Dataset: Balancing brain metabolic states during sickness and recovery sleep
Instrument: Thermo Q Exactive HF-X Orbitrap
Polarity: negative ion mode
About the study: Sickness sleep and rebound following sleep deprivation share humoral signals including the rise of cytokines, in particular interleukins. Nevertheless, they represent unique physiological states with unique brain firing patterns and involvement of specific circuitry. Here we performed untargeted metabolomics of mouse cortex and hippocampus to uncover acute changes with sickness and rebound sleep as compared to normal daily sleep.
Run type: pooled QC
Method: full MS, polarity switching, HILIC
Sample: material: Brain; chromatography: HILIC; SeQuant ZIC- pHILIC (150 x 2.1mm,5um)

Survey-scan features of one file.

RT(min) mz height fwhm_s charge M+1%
0.15 128.0352 4.4e6 3 - -
0.18 115.0764 4.8e6 11 - -
0.20 87.0451 3.6e6 11 - -
0.22 128.0352 4.8e6 11 - -
0.22 174.0406 3.1e6 13 - -
0.24 121.0293 4.3e6 13 - -
0.24 73.0294 2.9e6 15 - -
0.34 138.0195 3.6e6 18 - -
0.35 83.0250 8.8e5 13 - -
0.35 107.0362 5.2e5 5 - -
0.35 91.0300 3.9e5 5 - -
0.39 121.0294 3.9e6 5 - -
0.41 87.0450 3.5e6 14 - -
0.41 255.2328 3.0e6 18 - -
0.41 174.0406 3.0e6 6 - -
0.45 237.1243 2.1e6 19 - -
0.45 96.9695 2.0e6 13 - -
0.45 166.9935 1.5e6 29 - -
0.47 84.0090 1.3e6 30 - -
0.53 121.0294 4.0e6 10 - -
0.56 106.0409 3.8e6 11 1 5
0.56 109.0406 9.7e5 31 1 4
0.56 132.0565 5.4e5 11 - -
0.56 91.0300 4.5e5 9 - -
0.56 120.0566 3.0e5 13 - -
0.60 174.0406 2.9e6 88 - -
0.60 112.0515 1.7e6 11 - -
0.60 166.9935 1.2e6 14 - -
0.60 107.0362 8.1e5 8 - -
0.60 112.9855 7.5e5 26 - -
0.60 121.0518 3.3e5 13 - -
0.60 136.0514 3.0e5 32 - -
0.64 93.0345 4.1e6 15 - -
0.64 87.0451 3.5e6 6 - -
0.64 96.9695 2.0e6 29 - -
0.66 219.1753 3.2e6 50 - -
0.66 106.0409 2.0e6 5 - -
0.66 85.0294 1.2e6 31 - -
0.68 101.0607 4.3e6 17 - -
0.68 138.0195 3.5e6 25 - -
0.68 84.0090 1.2e6 9 - -
0.70 93.0345 4.1e6 15 - -
0.72 121.0294 4.1e6 15 - -
0.72 87.0451 3.6e6 19 - -
0.72 73.0294 2.8e6 5 - -
0.74 143.1076 3.4e6 25 - -
0.74 255.2328 3.0e6 25 - -
0.74 112.0515 1.5e6 6 - -
0.75 165.0407 5.4e5 39 - -
0.79 93.0345 4.1e6 7 - -
0.81 84.0090 1.1e6 7 - -
0.81 82.0410 3.0e5 35 - -
0.85 123.0215 4.7e5 27 - -
0.89 101.0607 3.9e6 6 - -
0.89 112.9855 7.4e5 18 - -
0.91 91.0221 4.4e6 5 - -
0.91 73.0294 2.8e6 25 - -
0.91 84.0090 1.3e6 6 - -
0.93 166.9935 1.3e6 14 - -
0.98 101.0607 4.0e6 6 - -
0.98 87.0451 3.4e6 10 - -
1.02 112.0515 1.4e6 22 - -
1.02 165.0407 5.2e5 16 - -
1.02 127.0511 4.4e5 5 - -
1.04 143.1076 3.3e6 24 - -
1.06 93.0345 4.0e6 13 - -
1.08 138.0195 3.5e6 19 - -
1.15 96.9695 1.9e6 34 - -
1.21 106.0410 3.6e6 5 1 4
1.21 109.0406 7.2e5 7 - -
1.21 865.5037 7.1e5 8 1 43
1.21 107.0362 4.4e5 5 - -
1.21 91.0301 3.9e5 6 - -
1.21 132.0566 3.2e5 5 - -
1.23 93.0345 4.1e6 10 - -
1.23 87.0451 3.6e6 7 - -
1.23 473.2823 2.8e6 9 1 28
1.23 421.2265 1.3e6 7 1 23
1.23 489.2775 5.7e5 7 1 39
1.23 337.2054 3.3e5 9 - -
1.25 333.2562 4.4e6 10 1 19
1.25 534.9843 4.4e6 9 1 14
1.25 506.9892 3.2e6 7 1 11
1.25 442.9932 2.3e6 11 1 16
1.25 513.2750 1.8e6 10 1 25
1.25 309.1741 7.9e5 7 - -
1.25 786.5300 7.5e5 8 1 52
1.25 788.5462 6.9e5 7 1 42
1.25 412.9827 6.8e5 10 - -
1.25 353.2154 6.8e5 10 - -
1.25 883.5347 6.2e5 8 1 61
1.25 353.2002 5.5e5 9 - -
1.25 279.1634 5.2e5 12 - -
1.25 277.1843 4.6e5 7 - -
1.25 857.5194 4.6e5 9 - -
1.25 362.2368 4.5e5 13 - -
1.25 77.7930 4.2e5 10 - -
1.25 81.2970 4.0e5 11 - -
1.25 183.0104 3.9e5 8 - -
1.25 77.7937 3.6e5 9 - -
1.25 334.2254 3.5e5 7 - -
1.25 397.2263 3.5e5 7 - -
1.25 81.2977 3.3e5 11 - -
1.25 832.5146 3.2e5 9 1 62
1.25 305.2153 3.2e5 8 - -
1.25 66.2878 3.1e5 10 - -
1.27 416.7607 1.6e6 9 2 47
1.27 303.2415 9.8e5 8 - -
1.27 307.2640 6.0e5 11 - -
1.27 329.2484 5.7e5 9 - -
1.27 309.1528 5.2e5 8 - -
1.27 810.5308 4.8e5 7 1 49
1.27 878.4990 4.3e5 7 1 53
1.27 369.3006 4.3e5 11 - -
1.27 291.1999 4.0e5 9 - -
1.27 337.1841 3.2e5 12 - -
1.29 227.2015 3.4e6 3 1 27
1.29 331.2640 1.4e6 9 1 31
1.29 885.5512 1.2e6 8 1 51
1.29 555.2727 9.1e5 10 1 31
1.29 309.2798 8.8e5 10 - -
1.29 467.3140 6.3e5 9 - -
1.29 283.1104 5.9e5 7 - -
1.29 447.1340 5.8e5 13 - -
1.29 546.3201 5.7e5 9 - -
1.29 323.1685 4.6e5 10 - -
1.29 410.2370 3.2e5 7 - -
1.30 305.2479 1.8e6 10 1 28
1.30 75.8091 1.7e6 10 - -
1.30 75.8098 1.4e6 10 - -
1.30 509.2882 1.1e6 11 1 30
1.30 267.2328 8.1e5 9 - -
1.30 70.3130 4.4e5 10 - -
1.30 70.3136 3.6e5 11 - -
1.30 76.0599 3.6e5 10 - -
1.30 295.1372 3.4e5 6 - -
1.30 76.0606 3.3e5 11 - -
1.30 241.1444 3.2e5 25 - -
1.32 270.2073 4.4e6 11 1 16
1.32 121.0293 4.2e6 8 - -
1.32 253.2172 3.0e6 10 1 14
1.32 277.1806 2.1e6 12 1 23
1.32 248.0799 1.6e6 8 2 38
1.32 255.2248 1.2e6 17 - -
1.32 255.2265 1.0e6 9 - -
1.32 301.2171 8.0e5 9 - -
1.32 269.2122 7.8e5 10 - -
1.32 271.2277 7.2e5 10 - -
1.32 295.2275 5.1e5 16 - -
1.32 502.2938 3.3e5 10 - -
1.32 187.0974 3.1e5 8 - -
1.32 313.2381 3.1e5 13 - -
1.32 327.2175 3.0e5 10 - -
1.34 73.0294 2.6e6 9 - -
1.34 746.5140 2.4e6 7 1 53
1.34 790.5402 2.1e6 7 1 49
1.34 241.2172 1.9e6 16 1 18
1.34 774.5457 1.0e6 7 1 62
1.34 255.1992 9.5e5 18 - -
1.34 764.5253 7.3e5 8 1 64
1.34 269.1392 5.3e5 9 - -
1.34 256.1918 4.3e5 18 - -
1.34 531.2727 3.4e5 8 - -
1.34 309.1702 3.1e5 4 - -
1.36 93.0012 5.0e6 4 - -
1.36 762.5086 2.0e6 6 1 57
1.36 766.5403 2.0e6 7 1 41
1.36 112.0515 1.6e6 18 - -
1.36 748.5300 1.3e6 6 1 33
1.36 772.5295 1.2e6 7 1 53
1.36 74.9906 9.1e5 4 - -
1.36 788.5249 8.9e5 6 1 70
1.36 738.5087 7.9e5 8 - -
1.36 213.1859 7.8e5 8 - -
1.36 726.5453 7.6e5 9 1 48
1.36 750.5460 7.4e5 6 1 54
1.36 742.5403 6.9e5 4 - -
1.36 299.2016 5.7e5 13 - -
1.36 722.5137 5.1e5 7 - -
1.36 700.5287 4.8e5 8 - -
1.36 294.1823 3.6e5 7 - -
1.36 303.1928 3.6e5 11 - -
1.36 237.1859 3.5e5 9 - -
1.38 347.2100 5.0e6 7 2 40
1.38 697.2918 3.1e6 9 1 36
1.38 711.4235 1.4e6 8 1 58
1.38 185.1546 9.7e5 14 - -
1.38 77.2714 5.2e5 7 - -
1.38 241.0720 4.4e5 9 - -
1.38 521.0819 4.4e5 12 - -
1.38 297.1261 4.3e5 7 - -
1.38 608.3206 4.2e5 7 - -
1.38 213.1495 3.7e5 22 - -
1.38 77.2721 3.2e5 8 - -
1.40 283.3010 3.0e6 9 - -
1.40 298.0464 2.1e6 11 - -
1.40 92.0215 9.2e5 20 - -
1.40 385.1179 5.2e5 12 - -
1.40 78.2712 3.8e5 12 - -
1.42 143.1076 4.5e6 9 - -
1.42 171.1389 3.6e6 25 1 11
1.42 150.0090 2.2e6 9 - -
1.42 312.0983 1.5e6 10 - -
1.42 447.0639 9.8e5 10 1 32
1.42 255.2395 6.8e5 12 - -
1.42 91.9570 5.6e5 13 - -
1.42 357.0139 5.4e5 14 - -
1.42 315.0576 4.2e5 14 - -
1.42 78.2705 4.1e5 13 - -
1.42 389.0763 3.5e5 11 - -
1.42 317.2120 3.3e5 11 - -
1.43 299.0262 2.9e6 17 - -
1.43 866.5564 1.2e6 9 1 59
1.43 371.0658 1.1e6 10 - -
1.43 165.0447 9.8e5 12 - -
1.43 568.2680 9.2e5 10 1 37
1.43 241.0389 6.2e5 17 - -
1.43 165.0245 6.0e5 11 - -
1.43 239.0906 5.4e5 12 - -
1.43 870.5869 4.9e5 13 1 64
1.43 848.6023 4.2e5 19 - -
1.43 459.0082 3.5e5 16 - -
1.43 93.9726 3.5e5 14 - -
1.43 239.0311 3.4e5 16 - -
1.43 300.2623 3.1e5 18 - -
1.45 820.5722 3.3e6 23 1 54
1.45 269.2485 3.3e6 16 1 15
1.45 842.5563 2.0e6 14 1 43
1.45 339.3266 1.0e6 13 1 21
1.45 242.0597 6.9e5 11 - -
1.45 300.0259 5.4e5 14 - -
1.45 168.0371 5.1e5 9 - -
1.45 286.2714 4.8e5 9 - -
1.45 249.1496 4.5e5 20 - -
1.45 297.2799 4.5e5 21 - -
1.45 431.0324 4.1e5 11 - -
1.45 336.3272 3.7e5 11 - -
1.45 221.0818 3.6e5 8 - -
1.45 731.4050 3.4e5 16 - -
1.45 433.0118 3.1e5 11 - -
1.47 121.0293 3.8e6 4 - -
1.47 311.2955 2.9e6 16 1 23
1.47 401.2906 2.7e6 17 1 27
1.47 373.0450 2.3e6 13 1 31
1.47 85.0294 2.0e6 30 - -
1.47 71.0677 1.3e6 17 - -
1.47 71.0683 1.2e6 16 - -
1.47 167.0199 1.1e6 18 - -
1.47 723.5959 8.1e5 11 - -
1.47 699.4975 6.7e5 17 - -
1.47 282.2415 6.5e5 21 - -
1.47 255.2017 6.2e5 20 - -
1.47 395.2434 4.3e5 16 - -
1.47 243.0531 4.1e5 13 - -
1.47 693.4124 3.8e5 9 - -
1.49 283.2244 4.0e6 9 1 19
1.49 133.0657 3.5e6 7 1 12
1.49 329.2694 9.3e5 17 - -
1.49 403.3063 7.3e5 14 - -
1.49 281.8808 5.8e5 11 - -
1.49 284.6576 5.5e5 10 - -
1.49 373.2593 4.6e5 11 - -
1.49 771.5058 4.0e5 11 - -
1.49 716.6129 3.6e5 7 - -
1.49 238.9089 3.3e5 16 - -
1.49 772.5091 3.2e5 11 - -
1.49 291.1961 3.1e5 8 - -
1.51 283.3034 4.2e6 18 1 18
1.51 283.2270 3.5e6 13 1 22
1.51 297.2432 3.2e6 14 1 30
1.51 283.2761 2.1e6 7 1 20
1.51 299.2587 1.6e6 13 - -
1.51 457.1868 9.5e5 13 1 36
1.51 97.0294 9.2e5 17 - -
1.51 285.1260 9.1e5 10 - -
1.51 284.3051 8.8e5 17 - -
1.51 283.2469 8.7e5 11 - -
1.51 371.2801 6.4e5 10 - -
1.51 417.3219 6.3e5 12 - -
1.51 792.5407 4.8e5 18 - -
1.51 619.2891 4.5e5 18 - -
1.51 127.0399 4.4e5 26 - -
1.51 301.0229 4.1e5 10 - -
1.51 715.6095 3.8e5 12 - -
1.51 301.0153 3.8e5 23 - -
1.51 191.0713 3.2e5 12 - -
1.53 296.2593 3.6e6 13 1 19
1.53 344.2805 1.1e6 17 - -
1.53 314.2698 1.0e6 13 - -
1.53 70.5716 9.9e5 18 - -
1.53 145.0505 8.0e5 18 - -
1.53 283.2362 7.5e5 9 - -
1.53 233.1546 7.4e5 21 - -
1.53 219.1026 7.1e5 14 - -
1.53 373.2957 5.1e5 12 - -
1.53 310.2384 4.5e5 8 - -
1.53 794.5559 4.3e5 20 - -
1.53 310.3114 4.2e5 12 - -
1.53 240.0662 3.5e5 14 - -
1.55 182.9640 4.4e6 7 - -
1.55 133.0658 3.6e6 8 - -
1.55 205.1597 2.9e6 17 1 15
1.55 184.9611 1.6e6 12 - -
1.55 280.2649 1.1e6 17 1 32
1.55 70.5709 1.0e6 18 - -
1.55 393.2776 9.6e5 16 - -
1.55 255.2254 9.4e5 14 - -
1.55 326.2700 7.7e5 20 - -
1.55 163.0615 7.4e5 12 - -
1.55 189.0920 6.5e5 18 - -
1.55 395.2746 4.3e5 17 - -
1.55 185.1182 3.9e5 25 - -
1.55 385.1786 3.5e5 14 - -
1.56 242.1762 3.4e6 8 1 13
1.56 298.2748 1.9e6 12 - -
1.56 255.2268 7.3e5 14 - -
1.56 282.2715 7.2e5 17 - -
1.56 282.2907 6.9e5 11 - -
1.56 255.2221 5.1e5 6 - -
1.56 211.1339 4.4e5 18 - -
1.56 846.5876 4.4e5 16 - -
1.56 301.0056 3.9e5 18 - -
1.56 145.0869 3.3e5 19 - -
1.58 789.5775 4.2e5 10 - -
1.60 83.0250 1.1e6 7 - -
1.60 312.2543 9.0e5 12 - -
1.60 528.3094 8.2e5 11 - -
1.60 107.0362 7.9e5 8 - -
1.60 155.1077 5.3e5 25 - -
1.60 148.0515 4.4e5 21 - -
1.60 153.0920 3.8e5 19 - -
1.60 133.0518 3.8e5 9 - -
1.60 791.5928 3.7e5 17 - -
1.60 111.0563 3.4e5 10 - -
1.60 221.1547 3.3e5 19 - -
1.62 112.9855 3.9e6 4 - -
1.62 283.2570 2.5e6 8 - -
1.62 462.2991 1.7e6 11 1 27
1.62 226.1812 1.1e6 10 - -
1.62 91.0300 7.2e5 8 - -
1.62 464.3144 5.8e5 13 - -
1.62 136.0515 5.4e5 4 - -
1.62 255.2677 5.1e5 17 - -
1.62 282.3207 5.1e5 17 - -
1.62 120.0566 4.9e5 17 - -
1.62 110.0358 3.7e5 19 - -
1.62 183.1025 3.0e5 20 - -
1.64 73.0294 2.9e6 17 - -
1.64 480.3094 1.4e6 15 1 26
1.64 185.0277 1.2e6 8 - -
1.64 163.1128 9.0e5 10 - -
1.64 241.0845 7.6e5 6 - -
1.64 215.1105 4.7e5 9 - -
1.64 165.0368 4.6e5 11 - -
1.64 155.0712 4.5e5 22 - -
1.64 165.0582 4.0e5 12 - -
1.64 431.2287 3.8e5 9 - -
1.66 500.2784 2.8e6 11 1 29
1.66 478.2938 2.6e6 11 1 23
1.66 112.0515 1.5e6 28 - -
1.66 84.0090 1.4e6 50 - -
1.66 159.0661 1.0e6 7 - -
1.66 283.3057 7.5e5 10 - -
1.66 228.1604 5.9e5 7 - -
1.66 163.0764 5.0e5 11 - -
1.66 214.0544 4.1e5 8 - -
1.66 212.1655 3.8e5 9 - -
1.66 229.1557 3.0e5 10 - -
1.68 171.1026 1.5e6 20 - -
1.68 436.2831 8.1e5 10 - -
1.68 483.1161 7.7e5 17 - -
1.68 193.0869 3.4e5 20 - -
1.68 241.1081 3.0e5 16 - -
1.69 105.0376 3.3e6 7 - -
1.69 452.2781 1.5e6 11 1 23
1.69 301.1207 4.9e5 13 - -
1.69 255.2409 4.3e5 6 - -
1.69 113.0607 4.2e5 21 - -
1.71 300.1815 1.8e6 7 1 20
1.71 357.2031 1.2e6 8 1 18
1.71 99.0087 8.1e5 13 - -
1.71 604.3259 5.4e5 9 - -
1.71 302.9847 5.0e5 6 - -
1.71 199.7695 4.2e5 8 - -
1.71 213.9638 4.0e5 11 - -
1.71 137.0243 3.3e5 9 - -
1.73 437.2671 1.5e6 9 1 21
1.73 109.0406 1.5e6 4 - -
1.73 157.0869 1.1e6 11 - -
1.73 149.0606 5.2e5 10 - -
1.73 300.1577 3.6e5 9 - -
1.73 134.0359 3.3e5 16 - -
1.75 138.0195 3.8e6 40 - -
1.75 582.3415 3.5e6 9 1 33
1.75 584.3575 2.0e6 9 1 31
1.75 254.1162 1.9e6 6 - -
1.75 131.0712 1.3e6 7 - -
1.75 463.2831 6.3e5 10 - -
1.75 170.1185 5.4e5 9 - -
1.75 202.1084 4.8e5 6 - -
